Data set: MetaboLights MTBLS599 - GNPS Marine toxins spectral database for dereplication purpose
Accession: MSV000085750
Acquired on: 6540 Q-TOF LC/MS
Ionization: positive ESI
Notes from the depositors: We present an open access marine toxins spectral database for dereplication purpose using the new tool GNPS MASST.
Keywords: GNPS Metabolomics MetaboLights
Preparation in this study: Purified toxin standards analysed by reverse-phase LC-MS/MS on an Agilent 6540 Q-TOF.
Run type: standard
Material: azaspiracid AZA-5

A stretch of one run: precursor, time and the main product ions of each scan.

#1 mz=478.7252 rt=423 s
m/z,rel_int %
60.0445,33.86
62.9287,76.17
64.9268,28.83
67.0535,45.68
69.0697,48.24
71.0483,32.18
71.0853,56.98
77.0382,28.71
81.0695,48.34
83.0851,38.45
89.0592,100.00
91.0538,27.42
95.0853,45.87
109.1003,28.34

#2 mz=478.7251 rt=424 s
m/z,rel_int %
60.0439,29.22
62.9287,63.67
64.9269,20.78
67.0539,37.21
69.0696,32.91
71.0488,25.59
71.0851,41.87
77.0382,22.58
81.0696,29.27
83.0852,26.66
89.0594,100.00
91.0535,22.20
95.0850,31.96
133.0864,19.96

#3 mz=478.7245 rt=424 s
m/z,rel_int %
60.0443,37.23
62.9286,55.18
64.9266,24.15
67.0536,40.48
69.0695,40.67
70.0646,25.56
71.0485,27.83
71.0852,49.63
81.0694,38.16
83.0848,26.66
89.0594,100.00
95.0853,36.28
109.1002,27.12
197.0791,22.75

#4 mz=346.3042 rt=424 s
m/z,rel_int %
60.0381,24.91
62.9223,55.22
64.9202,27.00
67.0472,40.36
69.0626,38.53
70.0580,24.74
71.0418,27.49
71.0783,52.00
73.0209,27.12
79.0459,25.76
81.0616,42.50
83.0769,31.30
89.0504,100.00
95.0757,46.02

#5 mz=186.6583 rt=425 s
m/z,rel_int %
60.0804,24.85
62.9285,69.68
67.0535,37.06
69.0695,51.03
71.0483,31.10
71.0854,44.56
77.0384,30.59
81.0698,42.11
83.0848,32.57
89.0591,100.00
91.0534,32.35
93.0694,27.00
95.0847,37.55
109.1009,28.64

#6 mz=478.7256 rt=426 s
m/z,rel_int %
60.0444,26.59
62.9286,72.22
64.9268,25.76
67.0538,38.21
69.0694,45.34
71.0487,28.96
71.0852,46.24
77.0381,23.69
81.0694,39.62
83.0850,34.33
89.0594,100.00
91.0538,31.93
95.0850,43.55
109.1006,27.22

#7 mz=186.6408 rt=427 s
m/z,rel_int %
62.9230,68.31
64.9207,23.66
67.0478,41.75
69.0631,36.94
70.0591,29.66
71.0421,24.74
71.0785,47.73
77.0309,24.99
81.0620,42.70
83.0775,30.93
89.0511,100.00
91.0452,36.55
95.0761,46.34
109.0905,27.76

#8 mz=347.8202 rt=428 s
m/z,rel_int %
62.9286,63.57
64.9268,22.03
67.0541,37.52
69.0697,40.50
70.0652,22.33
71.0489,22.22
71.0853,47.39
81.0694,45.02
83.0851,26.93
87.0439,23.01
89.0593,100.00
91.0541,30.15
95.0851,34.47
109.1007,28.03

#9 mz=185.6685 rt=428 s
m/z,rel_int %
62.9286,60.94
64.9265,26.83
67.0538,39.67
69.0697,39.04
71.0489,23.51
71.0853,51.71
79.0537,24.24
81.0693,38.40
83.0850,25.29
89.0594,100.00
91.0538,27.93
95.0849,45.80
109.1001,25.32
133.0861,25.68

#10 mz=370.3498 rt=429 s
m/z,rel_int %
62.9287,61.23
64.9264,22.89
67.0538,37.60
69.0696,43.48
70.0649,26.95
71.0853,53.27
79.0538,22.92
81.0697,42.82
83.0852,26.07
87.0434,22.80
89.0593,100.00
91.0539,26.59
95.0851,41.19
109.1007,24.78

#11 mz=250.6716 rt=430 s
m/z,rel_int %
62.9289,63.87
64.9271,31.64
67.0536,66.85
69.0694,52.20
70.0652,36.55
71.0851,61.52
77.0384,34.01
81.0696,51.81
85.1006,32.01
89.0595,100.00
91.0533,33.28
95.0849,59.57
107.0848,28.05
109.1005,42.36

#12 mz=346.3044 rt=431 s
m/z,rel_int %
62.9227,54.83
67.0476,47.34
69.0632,46.75
71.0423,24.62
71.0788,52.05
77.0310,24.07
81.0619,50.10
83.0774,32.76
85.0929,25.98
89.0510,100.00
91.0452,29.86
95.0764,44.85
109.0906,28.22
184.0553,26.32

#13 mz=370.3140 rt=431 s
m/z,rel_int %
62.9226,48.54
67.0477,46.17
69.0631,44.46
70.0585,26.68
71.0784,55.81
77.0309,24.73
81.0618,50.20
83.0774,33.28
89.0510,100.00
91.0452,27.86
93.0606,25.63
95.0760,51.76
109.0906,32.81
184.0553,24.02

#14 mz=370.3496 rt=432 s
m/z,rel_int %
62.9288,55.03
64.9267,24.95
67.0537,45.78
69.0696,40.89
70.0650,25.71
71.0854,42.19
79.0540,26.22
81.0697,52.15
83.0849,31.86
89.0595,100.00
93.0693,25.29
95.0849,46.68
109.1006,29.47
119.0854,35.38

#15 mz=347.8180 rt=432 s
m/z,rel_int %
62.9284,60.84
64.9265,24.19
67.0537,49.02
69.0697,45.65
70.0648,24.62
71.0851,52.59
77.0384,24.39
81.0695,58.25
83.0851,35.08
85.1011,28.69
89.0594,100.00
95.0850,52.00
109.1003,24.57
119.0844,35.03

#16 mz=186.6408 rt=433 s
m/z,rel_int %
62.9231,52.34
64.9204,29.25
67.0478,41.85
69.0633,41.80
70.0586,28.10
71.0785,52.69
77.0313,29.47
81.0621,52.05
83.0775,38.62
89.0511,100.00
91.0453,26.66
95.0765,53.42
109.0904,26.64
119.0734,47.53

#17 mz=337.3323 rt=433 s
m/z,rel_int %
62.9288,72.66
67.0537,62.89
69.0694,61.77
70.0650,29.10
71.0853,56.30
79.0535,31.20
81.0699,56.84
83.0847,32.35
89.0593,100.00
91.0535,34.47
93.0690,30.49
95.0851,60.69
109.1002,28.61
119.0847,57.47

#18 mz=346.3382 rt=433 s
m/z,rel_int %
62.9286,59.28
67.0539,50.83
69.0695,44.17
70.0651,22.24
71.0852,45.29
81.0691,37.35
83.0852,24.41
85.1005,23.60
89.0593,100.00
91.0536,24.50
95.0850,45.80
107.0851,21.92
119.0850,55.42
133.0870,22.49

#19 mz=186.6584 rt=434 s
m/z,rel_int %
62.9287,68.85
64.9268,31.52
67.0537,41.09
69.0695,39.26
70.0654,28.20
71.0850,64.26
79.0536,24.79
81.0696,51.27
85.1005,29.42
89.0593,100.00
95.0848,41.92
109.1010,30.54
119.0848,63.92
133.0861,28.05

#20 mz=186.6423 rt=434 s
m/z,rel_int %
62.9226,55.52
67.0471,40.84
69.0628,39.58
71.0783,38.82
77.0308,22.73
81.0618,43.92
83.0772,29.00
85.0927,24.90
87.0354,21.88
89.0508,100.00
91.0444,25.49
95.0759,38.13
109.0896,22.22
119.0731,77.44

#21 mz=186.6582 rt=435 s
m/z,rel_int %
62.9286,61.91
64.9269,29.47
67.0541,38.13
69.0694,43.14
70.0649,26.39
71.0850,54.05
81.0693,44.60
83.0849,32.18
89.0595,95.75
91.0533,27.54
95.0848,42.41
109.1006,28.22
119.0847,100.00
133.0865,24.57

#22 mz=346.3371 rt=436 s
m/z,rel_int %
62.9287,45.39
67.0539,25.42
69.0697,26.07
71.0488,17.16
71.0852,37.79
79.0543,16.80
81.0696,33.40
83.0849,17.18
89.0593,69.87
91.0538,18.95
93.0692,18.60
95.0850,24.35
109.1002,19.82
119.0849,100.00

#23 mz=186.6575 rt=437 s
m/z,rel_int %
62.9287,41.19
67.0539,23.12
69.0696,22.06
71.0850,30.49
73.0281,16.10
77.0380,16.80
81.0696,23.65
83.0847,16.72
89.0590,57.86
91.0535,17.86
95.0849,26.90
107.0848,16.72
109.1006,19.26
119.0847,100.00

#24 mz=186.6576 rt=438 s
m/z,rel_int %
62.9286,32.10
67.0538,19.26
69.0694,18.82
71.0853,24.46
81.0696,20.00
83.0851,16.33
85.1006,14.98
87.0437,12.17
89.0591,49.15
91.0537,14.22
93.0693,11.47
95.0852,18.04
109.1003,11.54
119.0848,100.00

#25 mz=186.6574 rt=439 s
m/z,rel_int %
62.9286,21.22
64.9268,10.56
67.0542,19.97
69.0696,18.92
71.0855,18.31
81.0695,16.42
83.0848,11.70
89.0595,44.38
91.0533,13.59
95.0849,16.88
109.1002,13.01
119.0847,100.00
120.0876,11.64
133.0867,10.52

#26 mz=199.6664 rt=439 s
m/z,rel_int %
62.9287,23.36
64.9270,10.71
67.0538,14.45
69.0693,17.72
71.0851,19.46
81.0692,18.24
83.0852,10.68
85.1011,10.55
89.0592,36.82
93.0688,8.86
95.0849,15.58
109.1001,9.57
119.0849,100.00
120.0883,8.86

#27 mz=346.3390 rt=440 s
m/z,rel_int %
62.9286,18.92
64.9270,9.64
67.0540,11.89
69.0696,18.30
70.0647,8.07
71.0850,19.41
81.0696,14.58
83.0851,9.47
89.0596,34.52
91.0538,9.99
95.0851,15.19
119.0851,100.00
120.0878,8.59
133.0858,10.05

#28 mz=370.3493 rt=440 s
m/z,rel_int %
62.9285,19.76
67.0537,15.39
69.0695,15.62
71.0848,15.30
77.0382,9.11
81.0694,13.71
83.0849,11.65
87.0437,10.18
89.0594,32.40
91.0540,12.26
95.0850,14.16
107.0850,9.22
109.1005,9.31
119.0849,100.00

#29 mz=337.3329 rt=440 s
m/z,rel_int %
62.9286,22.73
64.9267,10.72
67.0537,14.83
69.0697,14.76
71.0851,18.12
77.0382,8.28
81.0701,13.78
83.0848,9.53
89.0595,31.64
91.0539,10.17
95.0849,15.36
109.1004,8.62
119.0849,100.00
120.0877,11.19

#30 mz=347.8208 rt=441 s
m/z,rel_int %
62.9286,20.36
64.9267,9.00
67.0537,13.89
69.0694,12.41
71.0852,17.29
77.0383,9.00
79.0539,8.84
81.0698,11.58
83.0848,11.05
89.0591,31.62
91.0537,12.79
95.0852,11.65
109.1003,9.31
119.0848,100.00

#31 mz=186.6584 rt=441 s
m/z,rel_int %
62.9287,21.83
64.9269,10.80
67.0538,14.50
69.0697,14.50
71.0855,16.74
81.0694,15.65
83.0850,9.99
87.0436,8.87
89.0591,33.72
91.0533,8.65
95.0851,10.49
107.0849,9.79
119.0848,100.00
120.0876,9.14

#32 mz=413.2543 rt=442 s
m/z,rel_int %
62.9285,18.02
64.9267,9.21
67.0540,14.12
69.0698,14.36
71.0851,14.09
81.0691,11.80
83.0848,9.61
85.1006,8.89
89.0592,32.91
91.0539,9.33
95.0847,18.71
119.0846,100.00
120.0875,8.83
133.0861,8.83

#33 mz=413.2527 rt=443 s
m/z,rel_int %
62.9287,25.05
64.9268,10.44
67.0536,17.09
69.0696,16.50
71.0851,25.12
77.0380,11.56
79.0539,9.98
81.0696,16.14
83.0852,11.22
89.0594,35.25
91.0539,10.23
95.0847,16.30
119.0850,100.00
120.0883,12.98

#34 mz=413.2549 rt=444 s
m/z,rel_int %
60.0803,16.28
62.9285,24.77
64.9269,10.15
67.0538,16.05
69.0697,15.36
71.0855,23.95
81.0694,16.76
83.0853,13.54
87.0437,10.47
89.0593,42.07
91.0536,12.55
95.0854,16.17
119.0849,100.00
120.0878,9.67

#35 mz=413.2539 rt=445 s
m/z,rel_int %
60.0807,19.41
62.9287,32.98
64.9267,15.65
67.0535,21.01
69.0692,18.58
70.0647,13.92
71.0853,29.25
81.0693,20.23
83.0852,15.21
89.0596,52.69
91.0539,14.92
95.0850,24.87
109.1000,14.48
119.0850,100.00

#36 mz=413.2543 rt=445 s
m/z,rel_int %
60.0806,18.62
62.9285,38.84
67.0538,26.07
69.0695,21.97
71.0852,30.08
73.0280,16.25
77.0382,14.40
79.0536,15.17
81.0699,29.93
83.0847,20.81
89.0594,56.69
95.0847,23.73
109.1004,15.61
119.0849,100.00

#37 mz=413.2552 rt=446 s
m/z,rel_int %
60.0803,17.00
62.9286,33.69
64.9269,15.06
67.0535,30.32
69.0696,28.54
71.0852,30.49
77.0382,16.44
81.0695,28.88
83.0847,20.04
87.0438,15.99
89.0591,55.57
95.0848,27.00
109.1004,15.31
119.0848,100.00

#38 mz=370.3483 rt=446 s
m/z,rel_int %
60.0806,21.74
62.9287,43.51
67.0540,28.34
69.0694,24.45
71.0852,29.57
73.0281,16.99
81.0694,34.11
83.0850,21.11
87.0441,17.53
89.0591,64.89
91.0538,20.23
95.0852,29.32
109.1003,20.17
119.0847,100.00

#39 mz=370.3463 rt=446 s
m/z,rel_int %
60.0807,28.96
62.9287,63.33
64.9268,25.24
67.0538,31.10
69.0696,38.18
70.0655,20.61
71.0851,44.21
77.0379,21.23
81.0693,34.81
83.0850,24.16
89.0594,75.63
95.0849,37.11
109.1008,21.64
119.0849,100.00

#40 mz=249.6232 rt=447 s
m/z,rel_int %
60.0804,26.17
62.9286,59.57
64.9262,30.10
67.0540,32.59
69.0696,38.21
70.0652,22.50
71.0851,41.63
81.0690,37.18
83.0850,30.27
89.0594,89.11
91.0539,26.34
95.0853,45.12
109.1010,23.91
119.0848,100.00

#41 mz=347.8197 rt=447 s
m/z,rel_int %
60.0804,25.68
62.9286,63.92
64.9266,26.93
67.0538,43.85
69.0692,39.94
71.0851,48.32
77.0380,30.96
81.0696,47.00
85.1005,28.39
89.0594,92.24
91.0537,26.88
95.0849,42.90
109.1006,26.10
119.0846,100.00

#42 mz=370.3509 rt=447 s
m/z,rel_int %
62.9285,66.41
64.9263,25.24
67.0543,43.16
69.0696,42.43
71.0850,47.09
73.0282,25.46
79.0536,25.61
81.0694,47.49
83.0851,29.22
89.0593,88.23
91.0534,24.18
95.0846,38.06
109.1004,29.79
119.0849,100.00

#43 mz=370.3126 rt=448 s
m/z,rel_int %
60.0745,27.42
62.9227,72.27
64.9204,30.52
67.0473,46.41
69.0630,44.43
70.0582,28.47
71.0784,57.42
73.0213,27.93
81.0618,53.42
83.0771,32.96
89.0507,100.00
91.0446,28.76
95.0756,47.66
119.0732,83.89

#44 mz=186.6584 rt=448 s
m/z,rel_int %
62.9287,67.63
64.9270,26.78
67.0539,47.19
69.0696,41.06
70.0648,26.88
71.0852,50.63
81.0692,48.29
83.0851,36.94
85.1005,24.87
89.0594,100.00
91.0538,26.34
95.0852,51.56
109.1009,30.27
119.0844,77.59

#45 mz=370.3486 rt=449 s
m/z,rel_int %
62.9287,65.77
64.9267,31.49
67.0537,45.83
69.0696,42.43
71.0851,56.35
81.0695,39.67
83.0849,26.51
85.1006,25.24
87.0437,24.80
89.0594,100.00
95.0851,38.67
109.1003,31.37
119.0845,41.70
133.0861,23.80

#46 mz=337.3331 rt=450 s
m/z,rel_int %
60.0803,30.18
62.9286,68.46
64.9267,32.96
67.0541,50.29
69.0694,43.95
70.0650,28.78
71.0853,58.45
73.0280,29.79
81.0694,50.39
83.0851,37.94
89.0593,100.00
91.0538,30.13
95.0851,43.21
119.0845,40.53

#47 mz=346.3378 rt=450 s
m/z,rel_int %
62.9286,67.68
64.9267,24.58
67.0539,34.30
69.0697,39.75
70.0653,22.99
71.0853,49.17
73.0277,24.94
77.0380,25.39
81.0693,35.86
83.0849,26.03
89.0593,100.00
95.0851,41.99
109.1008,25.85
119.0848,39.43

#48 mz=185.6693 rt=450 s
m/z,rel_int %
62.9285,71.00
64.9269,34.23
67.0539,41.80
69.0697,36.91
71.0851,44.95
73.0278,27.32
79.0538,27.91
81.0693,46.97
83.0850,32.84
89.0592,100.00
91.0537,28.74
95.0850,45.95
109.1006,27.15
119.0843,27.66

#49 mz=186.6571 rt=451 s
m/z,rel_int %
62.9287,78.42
64.9268,29.32
67.0538,39.77
69.0693,46.44
71.0853,54.69
73.0277,26.51
77.0380,24.95
81.0695,41.72
83.0850,38.43
85.1006,24.91
89.0593,100.00
91.0535,26.93
95.0851,43.73
109.1000,31.42

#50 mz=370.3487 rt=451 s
m/z,rel_int %
62.9285,85.35
64.9269,33.40
67.0540,35.86
69.0697,39.06
70.0654,33.01
71.0852,59.38
79.0532,27.56
81.0692,46.34
83.0848,35.25
85.1009,34.03
89.0592,100.00
91.0536,27.25
95.0849,47.75
133.0868,28.10

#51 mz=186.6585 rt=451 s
m/z,rel_int %
62.9287,81.93
64.9264,36.04
67.0540,41.02
69.0694,52.29
71.0854,44.09
77.0378,27.17
81.0698,40.84
83.0849,29.15
85.1009,26.59
89.0595,100.00
91.0536,33.40
95.0853,52.10
109.1011,27.03
133.0858,28.08

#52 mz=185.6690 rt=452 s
m/z,rel_int %
62.9286,65.77
64.9266,26.86
67.0539,39.16
69.0696,43.26
70.0652,33.64
71.0851,46.22
73.0281,30.57
77.0384,27.03
81.0694,42.46
83.0852,27.93
85.1012,26.42
89.0593,100.00
95.0850,45.85
109.1003,25.17

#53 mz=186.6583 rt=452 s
m/z,rel_int %
62.9287,61.43
64.9268,30.00
67.0540,44.60
69.0695,41.55
70.0651,27.12
71.0853,46.02
81.0697,36.18
83.0851,28.00
85.1010,20.34
89.0594,100.00
95.0851,40.65
109.1005,26.03
119.0847,19.84
133.0849,24.32

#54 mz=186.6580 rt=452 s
m/z,rel_int %
62.9286,72.31
64.9268,32.03
67.0538,45.46
69.0695,43.63
70.0646,24.43
71.0852,53.86
77.0384,27.59
81.0696,41.60
83.0852,25.20
87.0437,26.83
89.0593,100.00
91.0537,29.17
95.0851,49.17
109.1006,26.73

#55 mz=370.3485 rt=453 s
m/z,rel_int %
62.9286,63.43
64.9266,25.17
67.0539,36.47
69.0699,49.19
70.0653,21.67
71.0852,42.21
73.0280,27.93
81.0694,39.87
83.0851,29.37
85.1009,21.74
87.0442,21.41
89.0594,100.00
95.0849,40.21
109.1008,25.05

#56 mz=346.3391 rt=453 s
m/z,rel_int %
62.9286,72.71
64.9268,31.40
67.0538,33.64
69.0696,36.89
71.0851,43.87
73.0285,23.14
81.0693,38.48
83.0849,26.59
87.0437,22.95
89.0595,100.00
91.0541,23.51
95.0852,34.52
109.1008,22.99
133.0863,23.61

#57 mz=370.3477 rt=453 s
m/z,rel_int %
62.9286,62.01
64.9268,31.59
67.0540,42.36
69.0699,41.99
70.0648,23.33
71.0853,40.80
73.0280,24.60
77.0380,25.20
81.0697,43.09
83.0851,30.10
85.1009,26.66
89.0593,100.00
95.0851,39.26
109.1008,26.03

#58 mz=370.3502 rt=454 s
m/z,rel_int %
62.9287,67.38
64.9267,31.32
67.0538,39.50
69.0699,41.41
70.0650,28.17
71.0852,46.58
77.0382,29.35
81.0695,40.33
83.0850,32.98
89.0595,100.00
91.0535,28.15
95.0848,44.12
109.1002,33.42
184.0728,26.22

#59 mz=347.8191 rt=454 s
m/z,rel_int %
62.9286,83.74
64.9268,38.11
67.0538,42.29
69.0697,42.36
70.0645,23.03
71.0854,44.29
77.0384,26.15
81.0695,41.11
83.0846,30.20
85.1006,23.45
89.0593,100.00
91.0536,23.62
95.0852,34.47
109.1005,28.05

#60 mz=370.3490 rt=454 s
m/z,rel_int %
62.9286,64.84
64.9268,32.10
67.0541,44.78
69.0696,37.06
70.0651,23.18
71.0853,42.82
73.0280,26.20
77.0383,25.07
81.0695,41.65
83.0852,34.13
89.0596,100.00
95.0846,44.92
109.1008,28.71
133.0861,25.05
